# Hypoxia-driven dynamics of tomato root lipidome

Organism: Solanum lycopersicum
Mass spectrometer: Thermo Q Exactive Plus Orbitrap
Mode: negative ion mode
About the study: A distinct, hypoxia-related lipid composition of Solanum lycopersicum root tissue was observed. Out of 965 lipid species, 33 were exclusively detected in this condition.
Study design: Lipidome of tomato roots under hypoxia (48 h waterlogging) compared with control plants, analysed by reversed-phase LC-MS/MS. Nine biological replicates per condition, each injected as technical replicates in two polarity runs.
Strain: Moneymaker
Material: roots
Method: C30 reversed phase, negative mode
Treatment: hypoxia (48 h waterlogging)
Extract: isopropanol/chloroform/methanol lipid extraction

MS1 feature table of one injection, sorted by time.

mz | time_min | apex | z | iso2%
136.8904 | 10.44 | 1.8e5 | - | -
187.8880 | 10.44 | 1.5e5 | - | -
188.8870 | 10.44 | 1.4e5 | - | -
184.8890 | 10.44 | 1.3e5 | - | -
201.8585 | 10.44 | 1.1e5 | - | -
333.8561 | 10.44 | 9.8e4 | - | -
644.1808 | 10.44 | 9.1e4 | - | -
334.8547 | 10.44 | 9.0e4 | - | -
192.8897 | 10.44 | 9.0e4 | - | -
186.8873 | 10.44 | 8.3e4 | - | -
135.8936 | 10.44 | 7.4e4 | - | -
335.8562 | 10.44 | 6.4e4 | - | -
112.9977 | 10.44 | 6.3e4 | - | -
212.8491 | 10.44 | 6.1e4 | - | -
780.4825 | 10.44 | 6.0e4 | 1 | -
332.8555 | 10.44 | 5.1e4 | - | -
806.4985 | 10.47 | 1.6e5 | 1 | -
127.0388 | 10.47 | 9.6e4 | - | -
157.9000 | 10.47 | 8.0e4 | - | -
158.8922 | 10.47 | 6.6e4 | - | -
692.4379 | 10.47 | 5.4e4 | - | -
338.8579 | 10.47 | 5.3e4 | - | -
146.9221 | 10.50 | 2.7e5 | - | -
791.4953 | 10.50 | 2.2e5 | 1 | -
112.9448 | 10.50 | 1.5e5 | - | -
176.9124 | 10.50 | 9.0e4 | - | -
784.5140 | 10.50 | 8.1e4 | - | -
818.4914 | 10.50 | 6.6e4 | - | -
228.9055 | 10.50 | 6.2e4 | - | -
115.8780 | 10.50 | 5.7e4 | - | -
574.4512 | 10.55 | 1.5e5 | 1 | -
591.4302 | 10.58 | 3.4e5 | 1 | -
810.5295 | 10.58 | 1.5e5 | 1 | -
616.4618 | 10.58 | 1.4e5 | 1 | -
112.9976 | 10.58 | 6.5e4 | - | -
796.5138 | 10.61 | 2.7e5 | 1 | -
112.9458 | 10.61 | 1.6e5 | - | -
597.1888 | 10.61 | 1.6e5 | 1 | -
115.8785 | 10.61 | 9.7e4 | - | -
158.9092 | 10.61 | 7.9e4 | - | -
583.1365 | 10.61 | 7.2e4 | - | -
144.8656 | 10.61 | 6.4e4 | - | -
629.1272 | 10.61 | 5.9e4 | - | -
116.8859 | 10.61 | 5.8e4 | - | -
643.1787 | 10.63 | 1.9e5 | - | -
789.5161 | 10.63 | 1.3e5 | 1 | -
437.2058 | 10.63 | 1.1e5 | - | -
159.0410 | 10.63 | 5.4e4 | - | -
843.5026 | 10.63 | 5.2e4 | - | -
117.9177 | 10.66 | 3.8e5 | - | -
115.9153 | 10.66 | 1.1e5 | - | -
772.5135 | 10.69 | 3.5e5 | 1 | 14
551.1989 | 10.69 | 9.8e4 | 1 | -
199.8504 | 10.71 | 2.9e5 | 1 | -
259.9007 | 10.71 | 2.3e5 | - | -
162.8924 | 10.71 | 1.8e5 | - | -
216.8533 | 10.71 | 1.1e5 | - | -
160.9344 | 10.71 | 1.1e5 | - | -
115.9153 | 10.71 | 1.1e5 | - | -
160.9901 | 10.71 | 8.7e4 | - | -
330.8571 | 10.71 | 8.7e4 | - | -
115.9227 | 10.71 | 7.7e4 | - | -
144.9284 | 10.71 | 7.4e4 | - | -
144.9790 | 10.71 | 6.7e4 | - | -
144.9162 | 10.71 | 6.3e4 | - | -
198.8637 | 10.71 | 5.9e4 | - | -
116.9313 | 10.71 | 5.7e4 | - | -
303.8985 | 10.74 | 2.9e5 | - | -
708.4614 | 10.74 | 1.3e5 | 1 | -
729.4716 | 10.74 | 1.2e5 | 1 | -
156.8939 | 10.74 | 1.2e5 | - | -
256.9063 | 10.74 | 9.9e4 | - | -
805.4872 | 10.74 | 7.1e4 | - | -
417.8759 | 10.74 | 6.6e4 | 1 | -
116.9680 | 10.74 | 6.3e4 | - | -
158.9111 | 10.74 | 6.0e4 | - | -
144.9270 | 10.74 | 5.2e4 | - | -
767.4874 | 10.77 | 4.6e5 | 1 | 12
159.8929 | 10.77 | 1.2e5 | - | -
158.9677 | 10.77 | 9.8e4 | - | -
210.9159 | 10.77 | 9.1e4 | - | -
726.4726 | 10.77 | 9.0e4 | - | -
115.9405 | 10.77 | 6.7e4 | - | -
314.8610 | 10.77 | 5.3e4 | - | -
226.9781 | 10.79 | 3.5e5 | - | -
257.9085 | 10.79 | 1.1e5 | - | -
148.9379 | 10.79 | 9.1e4 | - | -
119.9230 | 10.79 | 9.0e4 | - | -
343.8525 | 10.79 | 8.0e4 | - | -
204.8820 | 10.79 | 6.5e4 | - | -
331.8288 | 10.79 | 6.2e4 | - | -
159.9818 | 10.79 | 5.5e4 | - | -
127.0388 | 10.82 | 9.8e4 | - | -
304.8987 | 10.82 | 6.4e4 | - | -
200.8840 | 10.82 | 5.4e4 | - | -
618.4778 | 10.85 | 2.2e5 | 1 | -
561.4197 | 10.85 | 5.4e4 | - | -
778.5032 | 10.87 | 2.4e5 | 1 | -
213.9102 | 10.87 | 1.5e5 | - | -
251.8853 | 10.87 | 5.1e4 | - | -
116.8871 | 10.87 | 4.9e4 | - | -
113.0235 | 10.90 | 2.5e5 | - | -
824.5452 | 10.90 | 1.5e5 | 1 | -
115.9602 | 10.90 | 1.1e5 | - | -
164.8945 | 10.90 | 7.4e4 | - | -
332.8266 | 10.93 | 1.2e5 | - | -
261.9142 | 10.93 | 8.6e4 | - | -
183.8971 | 10.93 | 6.3e4 | - | -
163.8964 | 10.93 | 5.6e4 | - | -
730.5036 | 10.93 | 5.3e4 | - | -
112.9976 | 10.96 | 6.9e4 | - | -
193.9307 | 10.96 | 6.9e4 | - | -
342.8551 | 10.98 | 2.4e5 | - | -
341.8574 | 10.98 | 2.0e5 | - | -
722.4771 | 10.98 | 1.8e5 | 1 | -
112.9802 | 10.98 | 1.8e5 | - | -
112.9448 | 10.98 | 1.6e5 | - | -
128.9273 | 10.98 | 1.3e5 | - | -
146.9379 | 10.98 | 6.2e4 | - | -
752.5234 | 11.01 | 1.3e5 | 1 | -
523.3640 | 11.01 | 7.2e4 | - | -
957.5796 | 11.04 | 1.1e5 | 1 | 26
158.9813 | 11.04 | 1.0e5 | - | -
180.8831 | 11.04 | 5.6e4 | - | -
717.4716 | 11.06 | 2.0e5 | 1 | -
793.5116 | 11.06 | 1.4e5 | 1 | -
772.5138 | 11.06 | 1.3e5 | 1 | -
159.0391 | 11.06 | 8.0e4 | - | -
144.9587 | 11.06 | 6.3e4 | - | -
696.4614 | 11.09 | 1.1e5 | 1 | -
158.9683 | 11.09 | 1.0e5 | - | -
456.2188 | 11.09 | 7.8e4 | - | -
667.4346 | 11.09 | 5.4e4 | 1 | -
684.4610 | 11.12 | 3.0e5 | 1 | -
744.5270 | 11.12 | 1.6e5 | 1 | -
112.9807 | 11.12 | 1.6e5 | - | -
526.4477 | 11.12 | 1.5e5 | 1 | -
594.4354 | 11.12 | 1.1e5 | 1 | -
115.9156 | 11.12 | 1.0e5 | - | -
842.5177 | 11.12 | 9.6e4 | - | -
206.8827 | 11.12 | 9.6e4 | - | -
158.9689 | 11.12 | 9.4e4 | - | -
115.9593 | 11.12 | 9.4e4 | - | -
115.9159 | 11.12 | 9.1e4 | - | -
640.4262 | 11.12 | 7.2e4 | 1 | -
741.4710 | 11.12 | 6.5e4 | 1 | -
815.4988 | 11.14 | 3.9e5 | 1 | 15
920.5957 | 11.14 | 3.6e5 | 1 | 17
113.0230 | 11.14 | 2.4e5 | - | -
112.9884 | 11.14 | 1.8e5 | - | -
652.4562 | 11.17 | 3.2e5 | 1 | -
784.5135 | 11.17 | 1.7e5 | 1 | -
819.5024 | 11.17 | 1.7e5 | 1 | -
623.4531 | 11.17 | 5.7e4 | 1 | -
776.5535 | 11.20 | 2.8e5 | 1 | 13
239.0595 | 11.22 | 8.7e4 | - | -
116.9195 | 11.28 | 4.8e5 | - | -
146.9223 | 11.28 | 3.0e5 | - | -
841.5140 | 11.28 | 1.8e5 | - | -
710.4769 | 11.30 | 2.4e5 | 1 | -
972.4770 | 11.33 | 5.3e4 | - | -
973.4749 | 11.36 | 8.5e4 | 1 | -
889.5206 | 11.40 | 5.5e4 | - | -
112.9977 | 11.41 | 6.0e4 | - | -
877.2158 | 11.42 | 4.4e5 | 1 | 67
239.0594 | 11.42 | 1.1e5 | - | -
887.5140 | 11.43 | 3.4e5 | 1 | -
933.5046 | 11.46 | 2.2e5 | 1 | 26
575.4352 | 11.47 | 1.4e5 | 1 | -
789.5149 | 11.49 | 6.9e4 | - | -
684.4616 | 11.52 | 8.6e4 | 1 | -
158.9802 | 11.52 | 6.1e4 | - | -
112.9800 | 11.54 | 1.6e5 | - | -
206.9722 | 11.54 | 9.8e4 | - | -
115.9603 | 11.54 | 7.4e4 | - | -
261.9141 | 11.54 | 6.2e4 | - | -
258.9008 | 11.57 | 4.3e5 | - | -
114.9327 | 11.57 | 3.6e5 | - | -
100.9245 | 11.57 | 3.0e5 | - | -
200.8583 | 11.57 | 2.5e5 | - | -
798.5294 | 11.57 | 2.0e5 | 1 | 16
226.9781 | 11.57 | 1.8e5 | - | -
342.8551 | 11.57 | 1.5e5 | - | -
341.8574 | 11.57 | 1.3e5 | - | -
199.8504 | 11.57 | 1.2e5 | - | -
303.8986 | 11.57 | 1.2e5 | - | -
259.9008 | 11.57 | 9.5e4 | - | -
739.4562 | 11.57 | 9.2e4 | 1 | -
216.8534 | 11.57 | 9.1e4 | - | -
158.9676 | 11.57 | 9.0e4 | - | -
407.1688 | 11.57 | 8.3e4 | - | -
115.9236 | 11.57 | 8.1e4 | - | -
180.9726 | 11.57 | 7.9e4 | - | -
115.9148 | 11.57 | 7.9e4 | - | -
336.8558 | 11.57 | 6.7e4 | - | -
256.9064 | 11.57 | 6.3e4 | - | -
210.9160 | 11.57 | 5.9e4 | - | -
562.4232 | 11.57 | 5.9e4 | - | -
343.8527 | 11.57 | 5.4e4 | - | -
201.8584 | 11.57 | 5.3e4 | - | -
